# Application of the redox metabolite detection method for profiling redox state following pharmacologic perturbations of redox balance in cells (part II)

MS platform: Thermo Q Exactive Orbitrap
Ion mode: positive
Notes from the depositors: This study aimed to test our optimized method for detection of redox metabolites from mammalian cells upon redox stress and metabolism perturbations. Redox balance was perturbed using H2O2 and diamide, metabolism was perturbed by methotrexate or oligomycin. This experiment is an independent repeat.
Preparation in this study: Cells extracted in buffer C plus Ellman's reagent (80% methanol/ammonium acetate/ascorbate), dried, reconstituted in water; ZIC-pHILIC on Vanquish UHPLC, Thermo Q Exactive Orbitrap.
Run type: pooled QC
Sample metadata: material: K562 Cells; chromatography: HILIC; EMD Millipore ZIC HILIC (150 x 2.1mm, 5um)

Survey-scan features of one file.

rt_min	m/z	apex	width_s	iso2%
9.88	262.050	5.1e6	52	-
9.88	162.076	1.2e6	13	-
9.91	505.069	1.4e8	15	8
9.91	134.045	9.5e6	13	-
9.91	306.074	4.2e6	15	5
9.91	88.039	1.7e6	13	-
9.95	156.077	7.8e6	19	-
9.95	146.165	3.4e6	9	-
9.95	173.021	1.9e6	11	-
9.98	527.051	2.6e6	15	-
10.02	428.036	5.6e6	15	-
10.05	489.114	4.9e6	13	4
10.05	339.069	3.5e6	15	-
10.05	716.103	3.3e6	9	-
10.09	395.108	1.0e7	13	3
10.09	74.096	2.9e6	15	-
10.09	550.105	1.3e6	11	-
10.13	212.043	1.2e8	13	1
10.13	423.078	1.8e7	11	3
10.13	132.077	8.4e6	13	-
10.13	114.066	3.2e6	15	-
10.13	634.113	2.7e6	9	-
10.13	276.118	1.7e6	15	-
10.13	213.040	1.3e6	13	-
10.16	245.113	2.2e6	15	-
10.16	819.123	2.1e6	13	7
10.20	608.088	1.2e7	15	6
10.20	204.086	5.3e6	17	-
10.20	138.055	1.8e6	13	-
10.23	104.107	4.3e7	19	-
10.23	114.091	1.8e6	24	-
10.27	131.118	2.4e6	19	-
10.27	630.070	1.3e6	13	6
10.31	105.110	2.1e6	22	-
10.38	122.071	2.9e6	17	-
10.38	399.144	1.8e6	17	-
10.38	231.097	1.2e6	13	-
10.41	241.031	1.3e6	13	-
10.45	265.111	1.6e7	24	4
10.45	146.165	7.5e6	13	-
10.60	204.086	1.5e6	15	-
10.63	136.062	1.2e6	17	-
10.70	335.073	2.3e6	13	-
10.74	223.074	1.5e7	13	5
10.78	279.047	7.1e6	11	-
10.78	156.077	4.6e6	19	-
10.78	283.018	1.7e6	19	-
10.78	98.984	1.2e6	15	-
10.81	203.052	1.9e7	9	1
10.81	198.097	5.6e6	13	-
10.81	383.115	2.9e6	9	-
10.81	243.026	2.3e6	13	-
10.81	130.050	1.9e6	22	-
10.81	244.079	1.5e6	9	-
10.88	273.036	1.3e6	15	-
10.92	508.002	5.2e7	17	3
10.92	212.095	2.3e7	54	4
10.92	348.069	2.2e6	22	-
10.92	428.036	1.7e6	22	-
10.92	570.998	1.4e6	19	16
10.96	529.969	4.4e6	15	16
10.99	287.063	3.0e6	17	2
11.10	405.009	8.2e6	15	2
11.10	74.096	3.7e6	154	-
11.10	584.088	3.7e6	15	5
11.10	422.035	3.1e6	15	3
11.14	291.129	6.0e6	13	-
11.17	175.144	2.1e6	17	-
11.24	156.077	2.1e6	13	-
11.32	305.097	1.1e7	13	2
11.32	350.155	6.4e6	13	2
11.32	427.094	6.2e6	13	8
11.32	148.060	2.9e6	13	-
11.32	327.079	2.5e6	13	-
11.32	283.018	1.6e6	15	-
11.32	225.015	1.2e6	13	-
11.35	375.114	4.5e6	13	2
11.39	242.641	4.2e6	17	-
11.39	277.102	2.5e6	11	-
11.43	203.150	8.6e6	17	-
11.61	156.077	2.6e6	17	-
11.79	146.165	1.7e6	33	-
11.79	307.082	1.6e6	15	-
11.79	635.140	1.2e6	13	8
11.83	613.158	5.4e6	13	10
12.01	263.087	1.9e6	15	-
12.05	484.975	1.1e7	17	3
12.05	502.002	6.6e6	17	3
12.05	506.944	1.5e6	17	21
12.12	310.008	1.3e6	9	-
12.12	506.957	1.2e6	22	-
12.15	322.992	5.1e6	17	2
12.15	210.061	1.7e6	11	-
12.19	341.003	2.3e6	20	3
12.19	362.985	1.4e6	20	3
12.26	189.160	5.5e6	20	2
12.26	215.016	1.5e6	20	-
12.37	483.991	4.2e6	20	3
12.52	116.070	5.8e6	22	-
12.52	133.097	4.4e6	22	-
12.52	115.087	1.8e6	22	2
12.66	156.077	1.7e6	26	-
12.77	243.965	1.4e6	20	5
12.88	161.128	4.9e6	17	-
13.02	137.071	2.4e6	9	-
13.02	405.009	1.5e6	15	-
13.06	523.998	2.3e6	22	-
13.21	137.071	1.5e7	11	-
13.50	137.071	2.6e7	22	-
13.53	169.095	1.8e6	22	-
13.53	129.138	1.2e6	61	-
13.57	147.113	2.9e7	20	-
13.57	130.086	1.5e7	20	-
13.57	358.200	2.3e6	15	4
13.61	246.181	2.1e6	17	-
13.64	322.076	5.8e6	15	2
13.68	344.058	2.4e6	15	2
13.75	175.119	5.9e6	7	-
14.04	197.101	2.9e6	39	-
14.08	175.119	3.4e8	9	-
14.08	74.096	2.5e6	87	-
14.11	371.212	4.6e6	26	-
14.11	175.111	2.5e6	22	-
14.11	175.126	2.3e6	19	-
14.15	176.122	2.3e7	24	-
14.15	349.230	1.4e7	19	1
14.15	176.116	5.0e6	26	-
14.15	386.206	3.3e6	30	6
14.15	158.092	2.8e6	24	-
14.15	175.112	2.7e6	24	-
14.15	523.342	2.2e6	17	-
14.15	130.097	1.8e6	24	-
14.15	116.070	1.6e6	24	-
14.15	177.123	1.3e6	22	-
14.19	185.127	1.9e6	24	-
14.29	175.127	1.6e6	15	-
14.58	129.138	1.2e6	31	-
14.62	276.195	3.3e6	532	-
14.66	189.134	1.7e6	20	-
15.53	74.096	3.0e6	105	-
17.61	74.096	3.5e6	53	-
18.34	128.953	1.3e6	55	-
18.49	118.086	2.9e6	133	-
18.49	74.096	2.9e6	44	-
18.49	128.953	2.6e6	9	-
18.71	129.138	1.4e6	124	-
18.82	234.076	1.4e6	41	6
18.89	130.957	1.5e6	19	-
18.92	274.909	6.9e7	23	1
18.92	168.946	2.4e7	28	1
18.92	486.838	1.1e7	21	6
18.92	318.899	1.0e7	23	-
18.92	424.863	9.7e6	21	2
18.92	530.828	5.3e6	21	-
18.92	592.827	4.4e6	19	3
18.92	592.801	4.2e6	19	-
18.92	252.928	3.3e6	26	-
18.92	314.902	2.9e6	23	-
18.92	358.892	2.2e6	23	-
18.92	128.957	1.8e6	23	-
18.92	782.773	1.7e6	21	-
18.92	128.958	1.6e6	28	-
18.92	764.736	1.6e6	21	-
18.92	822.791	1.2e6	21	-
18.92	826.738	1.2e6	19	-
18.96	128.953	2.2e8	28	-
18.96	234.917	8.3e7	23	1
18.96	340.881	3.9e7	23	2
18.96	380.873	2.6e7	23	2
18.96	446.845	2.1e7	21	3
18.96	552.810	1.2e7	21	3
18.96	402.881	8.9e6	23	-
18.96	208.938	5.3e6	23	-
18.96	296.917	4.8e6	23	-
18.96	508.846	4.8e6	21	-
18.96	658.773	4.7e6	19	4
18.96	636.791	4.3e6	21	4
18.96	486.864	4.3e6	19	4
18.96	614.809	4.1e6	19	-
18.96	570.846	4.0e6	19	-
18.96	654.828	3.3e6	17	-
18.96	464.882	3.3e6	21	3
18.96	676.809	3.0e6	19	-
18.96	698.791	2.9e6	19	4
18.96	720.773	2.4e6	21	-
18.96	632.846	2.1e6	19	-
18.96	548.865	1.7e6	21	-
18.96	420.866	1.7e6	21	-
18.96	526.883	1.7e6	23	-
18.96	804.757	1.7e6	19	-
18.96	435.854	1.6e6	21	-
18.96	738.810	1.5e6	19	-
18.96	541.819	1.4e6	17	-
18.96	698.764	1.4e6	21	-
18.96	354.894	1.4e6	21	-
18.96	716.828	1.4e6	19	-
18.96	742.756	1.3e6	21	-
18.96	581.837	1.2e6	19	-
18.96	760.791	1.2e6	17	-
18.99	393.863	1.3e6	21	-
